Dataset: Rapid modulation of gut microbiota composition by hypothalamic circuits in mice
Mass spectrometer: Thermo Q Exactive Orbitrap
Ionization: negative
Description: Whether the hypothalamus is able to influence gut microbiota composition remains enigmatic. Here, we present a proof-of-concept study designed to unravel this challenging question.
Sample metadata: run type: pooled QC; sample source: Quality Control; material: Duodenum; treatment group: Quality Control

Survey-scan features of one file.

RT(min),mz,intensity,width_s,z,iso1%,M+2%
20.52,232.915,6.6e4,39,-,-,-
20.52,249.905,5.7e4,64,-,-,-
20.52,400.279,5.4e4,35,-,-,-
20.52,185.058,5.2e4,100,-,-,-
20.52,300.902,4.9e4,35,-,-,-
20.52,348.941,4.5e4,19,-,-,-
20.52,208.954,4.2e4,19,-,-,-
20.52,269.088,4.1e4,26,-,-,-
20.58,91.028,4.3e5,16,-,-,-
20.58,68.996,2.6e5,23,-,-,-
20.58,320.887,8.6e4,32,-,-,-
20.58,178.950,5.8e4,39,-,-,-
20.58,188.973,4.9e4,42,-,-,-
20.58,146.925,4.6e4,51,-,-,-
20.58,338.894,3.7e4,26,-,-,-
20.58,84.991,3.1e4,48,-,-,-
20.63,91.018,1.4e5,23,-,-,-
20.63,166.925,6.8e4,39,-,-,-
20.68,182.997,8.7e4,29,-,-,-
20.68,147.031,4.2e4,51,-,-,-
20.68,243.062,3.2e4,16,-,-,-
20.74,90.982,4.0e5,32,-,-,-
20.74,210.932,4.1e4,64,-,-,-
20.74,126.021,4.0e4,42,-,-,-
20.79,337.877,2.4e4,26,-,-,-
20.84,105.020,5.6e5,598,-,-,-
20.84,68.996,2.5e5,26,-,-,-
20.84,159.079,8.6e4,29,-,-,-
20.84,90.983,7.1e4,26,-,-,-
20.84,156.068,5.4e4,131,-,-,-
20.84,180.068,5.1e4,128,-,-,-
20.84,185.846,3.5e4,26,-,-,-
20.90,91.027,4.5e5,29,-,-,-
20.90,132.068,3.7e4,22,-,-,-
20.90,467.302,2.9e4,61,-,-,-
20.95,194.083,4.8e4,202,-,-,-
20.95,131.047,3.5e4,38,-,-,-
21.00,84.944,3.6e4,54,-,-,-
21.00,119.036,3.5e4,19,-,-,-
21.00,145.951,3.4e4,22,-,-,-
21.00,190.019,3.3e4,19,-,-,-
21.06,90.911,4.3e4,42,-,-,-
21.11,82.947,4.6e4,29,-,-,-
21.11,155.875,3.1e4,19,-,-,-
21.16,68.996,3.2e5,22,-,-,-
21.16,96.961,8.9e4,360,-,-,-
21.16,183.849,5.9e4,379,-,-,-
21.16,92.035,5.6e4,54,-,-,-
21.16,113.056,4.0e4,51,-,-,-
21.16,115.016,3.5e4,13,-,-,-
21.16,248.078,3.2e4,22,-,-,-
21.22,296.981,6.3e4,51,-,-,-
21.22,129.032,5.6e4,48,-,-,-
21.22,185.094,5.0e4,109,-,-,-
21.22,173.094,4.5e4,138,-,-,-
21.22,188.934,3.8e4,42,-,-,-
21.22,144.993,2.7e4,35,-,-,-
21.27,75.009,4.3e5,542,-,-,-
21.27,146.973,5.6e4,77,-,-,-
21.32,197.809,1.4e5,16,-,-,-
21.32,94.973,6.1e4,32,-,-,-
21.32,191.863,5.0e4,61,-,-,-
21.32,325.239,3.7e4,29,-,-,-
21.32,159.067,3.6e4,86,-,-,-
21.38,91.991,6.2e4,45,-,-,-
21.43,90.981,5.1e5,54,-,-,-
21.43,91.028,4.7e5,19,-,-,-
21.43,243.010,3.3e4,26,-,-,-
21.48,132.869,5.0e5,337,-,-,-
21.48,187.872,6.1e4,70,-,-,-
21.48,226.910,6.0e4,74,-,-,-
21.48,178.921,4.5e4,51,-,-,-
21.48,238.932,3.8e4,99,-,-,-
21.48,159.966,2.6e4,35,-,-,-
21.54,216.884,3.3e4,45,-,-,-
21.59,199.888,6.0e4,61,-,-,-
21.59,137.047,5.7e4,286,-,-,-
21.59,96.010,5.0e4,26,-,-,-
21.64,225.000,6.6e4,170,-,-,-
21.64,164.958,4.1e4,67,-,-,-
21.64,91.032,3.8e4,29,-,-,-
21.64,188.859,3.3e4,67,-,-,-
21.64,144.047,2.7e4,32,-,-,-
21.70,126.882,5.9e4,138,-,-,-
21.70,173.966,5.2e4,58,-,-,-
21.70,269.088,2.9e4,22,-,-,-
21.75,92.929,6.3e4,45,-,-,-
21.75,343.894,5.2e4,16,-,-,-
21.75,115.016,5.0e4,141,-,-,-
21.75,187.935,4.5e4,58,-,-,-
21.75,401.291,3.8e4,38,-,-,-
21.75,177.907,3.3e4,26,-,-,-
21.80,118.905,4.4e4,61,-,-,-
21.80,172.942,3.8e4,29,-,-,-
21.80,90.977,3.4e4,38,-,-,-
21.80,155.876,3.2e4,32,-,-,-
21.86,90.986,5.3e4,19,-,-,-
21.86,216.885,4.1e4,54,-,-,-
21.91,91.027,4.5e5,29,-,-,-
21.91,88.005,6.7e4,51,-,-,-
21.91,88.989,5.3e4,131,-,-,-
21.91,136.911,4.2e4,42,-,-,-
21.96,90.993,9.9e4,48,-,-,-
21.96,188.934,4.7e4,99,-,-,-
21.96,91.098,4.2e4,61,-,-,-
21.96,128.879,3.5e4,83,-,-,-
21.96,143.072,3.1e4,32,-,-,-
21.96,243.062,3.1e4,26,-,-,-
22.02,182.981,7.4e4,26,-,-,-
22.02,185.846,3.8e4,38,-,-,-
22.02,185.058,3.7e4,77,-,-,-
22.07,326.904,5.7e4,389,-,-,-
22.07,400.279,5.0e4,83,-,-,-
22.07,209.920,3.9e4,45,-,-,-
22.07,137.037,3.7e4,51,-,-,-
22.12,191.863,3.5e4,16,-,-,-
22.12,217.878,3.3e4,16,-,-,-
22.18,68.996,2.6e5,13,-,-,-
22.18,228.065,4.0e4,26,-,-,-
22.18,248.887,3.3e4,29,-,-,-
22.23,90.981,4.8e5,26,-,-,-
22.23,146.973,6.1e4,19,-,-,-
22.23,117.057,5.9e4,279,-,-,-
22.23,229.006,5.9e4,19,-,-,-
22.23,94.973,5.4e4,22,-,-,-
22.23,130.994,4.8e4,38,-,-,-
22.23,159.987,3.4e4,22,-,-,-
22.23,325.239,3.1e4,26,-,-,-
22.29,289.902,5.5e4,71,-,-,-
22.29,73.971,4.6e4,334,-,-,-
22.29,178.921,4.5e4,141,-,-,-
22.29,241.916,4.1e4,38,-,-,-
22.34,90.994,2.0e5,26,-,-,-
22.34,91.014,1.9e5,19,-,-,-
22.34,191.863,4.3e4,74,-,-,-
22.39,189.871,4.0e4,93,-,-,-
22.39,74.025,3.3e4,22,-,-,-
22.45,90.988,7.4e4,48,-,-,-
22.45,136.911,5.6e4,26,-,-,-
22.45,213.917,4.6e4,61,-,-,-
22.45,163.930,3.2e4,16,-,-,-
22.50,172.831,6.9e4,42,-,-,-
22.50,144.993,4.8e4,26,-,-,-
22.55,199.851,4.5e4,32,-,-,-
22.61,91.027,2.9e5,29,-,-,-
22.61,170.834,1.5e5,42,-,-,-
22.61,113.026,5.3e4,29,-,-,-
22.61,140.037,4.2e4,93,-,-,-
22.66,168.837,9.8e4,48,-,-,-
22.66,182.997,9.5e4,154,-,-,-
22.66,195.856,6.9e4,70,-,-,-
22.66,174.830,4.5e4,32,-,-,-
22.66,228.065,3.1e4,32,-,-,-
22.71,195.907,4.3e4,42,-,-,-
22.77,90.981,4.9e5,48,-,-,-
22.77,197.853,8.4e4,42,-,-,-
22.77,187.853,7.9e4,48,-,-,-
22.77,219.015,6.1e4,45,-,-,-
22.77,264.934,3.8e4,48,-,-,-
22.77,84.944,3.6e4,42,-,-,-
22.77,192.960,3.2e4,45,-,-,-
22.77,137.037,3.0e4,45,-,-,-
22.82,129.057,2.3e5,993,-,-,-
22.82,248.960,1.0e5,196,-,-,-
22.82,182.998,9.3e4,138,-,-,-
22.87,91.028,4.8e5,54,-,-,-
22.87,68.996,3.2e5,87,-,-,-
22.87,92.035,6.6e4,26,-,-,-
22.87,91.991,6.5e4,58,-,-,-
22.87,229.005,6.5e4,35,-,-,-
22.87,112.042,6.0e4,244,-,-,-
22.87,282.941,4.7e4,22,-,-,-
22.87,94.973,4.7e4,51,-,-,-
22.87,73.971,4.4e4,35,-,-,-
22.87,248.887,4.2e4,29,-,-,-
22.87,304.236,3.1e4,19,-,-,-
22.93,187.099,3.8e4,32,-,-,-
22.98,68.995,2.4e5,13,-,-,-
22.98,91.015,1.5e5,26,-,-,-
22.98,90.985,8.5e4,67,-,-,-
22.98,182.981,7.4e4,22,-,-,-
22.98,92.929,6.8e4,80,-,-,-
22.98,228.983,5.7e4,29,-,-,-
22.98,214.954,4.4e4,61,-,-,-
22.98,148.981,2.8e4,58,-,-,-
23.03,180.974,1.9e5,340,-,-,-
23.03,317.830,3.9e4,51,-,-,-
23.09,113.026,5.2e4,38,-,-,-
23.09,272.912,3.5e4,48,-,-,-
23.09,175.970,3.1e4,22,-,-,-
23.14,146.962,6.3e4,26,-,-,-
23.14,113.056,5.5e4,99,-,-,-
23.14,142.997,3.4e4,26,-,-,-
23.14,62.985,2.5e4,26,-,-,-
23.19,91.019,9.7e4,35,-,-,-
23.19,69.009,3.9e4,48,-,-,-
23.19,144.047,3.3e4,19,-,-,-
23.25,90.981,4.2e5,22,-,-,-
23.25,228.999,1.7e5,55,-,-,-
23.25,173.094,4.9e4,77,-,-,-
